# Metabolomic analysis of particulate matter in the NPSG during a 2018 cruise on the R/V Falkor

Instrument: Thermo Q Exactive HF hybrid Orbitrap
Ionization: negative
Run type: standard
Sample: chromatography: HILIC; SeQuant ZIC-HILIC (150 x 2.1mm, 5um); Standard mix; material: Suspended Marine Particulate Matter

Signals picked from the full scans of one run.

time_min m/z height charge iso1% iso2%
4.18 136.040 6.1e5 - - -
4.23 106.040 6.4e6 1 4 -
4.23 83.024 1.9e6 - - -
4.23 107.035 1.7e6 - - -
4.23 91.029 9.2e5 - - -
4.23 132.056 8.6e5 - - -
4.23 82.040 7.0e5 - - -
4.23 92.024 6.7e5 - - -
4.23 145.051 6.6e5 - - -
4.23 65.013 6.1e5 - - -
4.26 114.935 1.7e6 - - -
4.32 60.983 9.5e5 - - -
4.37 114.935 1.6e6 - - -
4.41 108.995 1.1e7 1 2 5
4.41 79.956 7.3e5 - - -
4.48 76.969 1.1e6 - - -
4.49 106.040 6.1e6 - - -
4.49 107.035 1.6e6 - - -
4.49 109.040 1.1e6 - - -
4.49 91.029 1.0e6 - - -
4.49 145.051 6.6e5 - - -
4.61 60.983 1.0e6 - - -
4.63 73.028 4.5e6 - - -
4.68 62.996 6.0e6 - - -
4.69 114.935 1.3e6 - - -
4.71 145.051 6.6e5 - - -
4.72 60.983 1.0e6 - - -
4.75 111.019 2.0e6 - - -
4.84 114.935 1.3e6 - - -
4.86 111.019 2.9e6 1 5 -
4.87 166.017 1.4e7 1 5 5
4.87 243.062 1.8e6 - - -
4.87 410.088 1.2e6 1 18 -
4.87 124.051 6.6e5 - - -
4.90 71.013 2.1e6 - - -
4.93 106.040 5.9e6 - - -
4.93 83.024 2.6e6 - - -
4.93 109.040 1.4e6 - - -
4.93 91.029 1.1e6 - - -
4.93 82.029 6.9e5 - - -
4.93 82.040 6.7e5 - - -
4.95 60.983 8.9e5 - - -
4.95 249.977 6.3e5 - - -
4.96 114.935 1.2e6 - - -
4.96 179.087 8.8e5 - - -
4.99 145.051 8.7e5 - - -
4.99 65.013 6.7e5 - - -
5.05 370.975 2.2e6 1 15 -
5.05 60.983 1.0e6 - - -
5.05 60.967 6.9e5 - - -
5.07 106.040 6.6e6 - - -
5.07 107.035 1.9e6 - - -
5.08 318.737 2.0e6 - - -
5.08 443.644 1.0e6 - - -
5.10 126.904 3.0e7 - - -
5.10 61.987 6.5e6 - - -
5.10 215.837 7.9e5 - - -
5.11 316.739 4.1e6 - - -
5.13 92.024 7.2e5 - - -
5.13 65.013 6.6e5 - - -
5.25 60.983 1.0e6 - - -
5.36 60.983 9.8e5 - - -
5.39 61.001 1.1e6 - - -
5.42 60.983 1.0e6 - - -
5.43 106.040 5.9e6 - - -
5.43 107.035 1.8e6 - - -
5.43 132.056 1.1e6 - - -
5.48 61.987 3.0e6 - - -
5.48 60.869 6.0e5 - - -
5.51 103.039 3.5e6 - - -
5.52 135.030 2.2e6 1 6 -
5.61 109.040 1.0e6 - - -
5.61 60.967 6.3e5 - - -
5.69 61.987 3.5e6 - - -
5.70 83.024 2.2e6 - - -
5.70 145.051 6.1e5 - - -
5.75 60.983 9.4e5 - - -
5.81 94.979 9.3e6 - - -
5.85 60.967 8.2e5 - - -
5.87 114.935 1.2e6 - - -
5.87 61.001 1.1e6 - - -
5.87 61.017 7.6e5 - - -
5.92 91.029 7.6e5 - - -
6.02 107.035 1.0e6 - - -
6.08 89.023 7.0e5 - - -
6.09 61.115 6.0e5 - - -
6.09 60.870 5.9e5 - - -
6.17 101.023 2.0e8 1 5 1
6.20 60.983 9.8e5 - - -
6.29 60.008 1.8e6 - - -
6.31 83.013 1.1e6 - - -
6.34 60.983 9.3e5 - - -
6.41 106.040 7.0e6 1 5 -
6.41 83.024 2.1e6 - - -
6.41 107.035 1.6e6 - - -
6.41 109.040 1.3e6 - - -
6.41 91.029 9.7e5 - - -
6.41 132.056 8.7e5 - - -
6.41 65.013 7.6e5 - - -
6.41 117.018 7.2e5 - - -
6.41 82.040 7.2e5 - - -
6.41 145.051 6.7e5 - - -
6.50 61.000 1.0e6 - - -
6.53 100.039 9.1e5 - - -
6.56 103.039 1.2e6 - - -
6.61 328.045 4.0e6 - - -
6.64 60.983 9.7e5 - - -
6.65 132.983 1.1e6 - - -
6.81 60.983 8.7e5 - - -
6.84 135.030 6.6e5 - - -
6.87 267.074 3.5e6 1 12 -
7.03 172.007 7.9e6 1 6 4
7.05 128.034 2.3e6 - - -
7.06 61.001 1.0e6 - - -
7.06 60.967 6.3e5 - - -
7.08 103.039 3.0e7 1 4 -
7.08 137.023 2.2e6 1 8 -
7.08 93.033 1.0e6 - - -
7.09 124.990 1.3e7 1 2 5
7.09 60.983 9.4e5 - - -
7.11 83.024 1.9e6 - - -
7.11 109.040 1.2e6 - - -
7.14 85.028 1.4e6 - - -
7.19 292.104 1.1e6 - - -
7.20 140.965 7.5e5 - - -
7.25 61.017 6.0e5 - - -
7.32 242.078 2.8e6 1 10 -
7.35 60.983 8.9e5 - - -
7.47 150.041 1.5e6 - - -
7.52 122.024 9.0e5 - - -
7.62 61.115 6.1e5 - - -
7.64 60.983 1.0e6 - - -
7.75 134.981 7.7e5 - - -
7.76 93.045 8.4e5 - - -
7.78 137.035 1.3e6 1 7 -
7.80 107.035 1.9e6 - - -
7.82 106.040 7.0e6 1 5 -
7.82 109.040 1.7e6 - - -
7.82 132.056 1.4e6 - - -
7.82 91.029 1.1e6 - - -
7.82 145.051 1.1e6 - - -
7.82 68.013 6.4e5 - - -
7.82 65.013 6.2e5 - - -
7.82 82.029 5.9e5 - - -
7.83 60.983 9.5e5 - - -
7.83 71.013 6.0e5 - - -
8.03 106.040 8.7e6 1 5 -
8.03 107.035 2.7e6 - - -
8.03 132.056 1.4e6 - - -
8.03 91.029 1.1e6 - - -
8.03 145.051 1.0e6 - - -
8.03 105.045 7.9e5 - - -
8.03 120.056 7.0e5 - - -
8.03 92.024 6.6e5 - - -
8.03 60.967 6.2e5 - - -
8.03 118.040 6.1e5 - - -
8.06 61.001 6.4e5 - - -
8.16 182.824 6.7e5 - - -
8.17 303.681 1.8e6 - - -
8.20 80.916 3.3e7 - - -
8.20 78.918 2.8e7 - - -
8.20 142.916 3.8e6 - - -
8.20 140.918 3.8e6 - - -
8.22 301.683 1.4e6 - - -
8.22 305.679 9.5e5 - - -
8.22 392.820 7.0e5 - - -
8.22 169.849 6.8e5 - - -
8.25 106.040 6.7e6 - - -
8.25 107.035 1.7e6 - - -
8.25 138.022 1.7e6 - - -
8.25 83.024 1.6e6 - - -
8.25 109.040 1.6e6 - - -
8.25 91.029 1.1e6 - - -
8.25 145.051 7.3e5 - - -
8.25 65.013 6.8e5 - - -
8.25 92.024 6.5e5 - - -
8.26 282.084 3.1e6 1 11 -
8.34 60.008 1.7e6 1 11 -
8.34 61.001 1.1e6 - - -
8.37 60.967 7.0e5 - - -
8.38 65.013 1.1e6 - - -
8.38 60.983 8.6e5 - - -
8.38 61.017 6.5e5 - - -
8.40 75.993 1.4e6 - - -
8.46 134.981 1.2e6 - - -
8.46 132.056 9.0e5 - - -
8.47 107.035 1.2e6 - - -
8.47 190.974 1.0e6 - - -
8.56 132.983 3.9e6 - - -
8.56 134.981 1.1e6 - - -
8.61 133.984 1.1e6 - - -
8.62 74.993 1.0e7 - - -
8.62 76.990 1.6e6 - - -
8.62 134.981 1.1e6 - - -
8.66 145.051 7.9e5 - - -
8.68 181.046 9.6e5 1 16 16
8.70 141.066 5.2e6 1 7 -
8.70 155.001 1.2e6 - - -
8.74 83.024 9.7e5 - - -
8.74 233.103 7.2e5 - - -
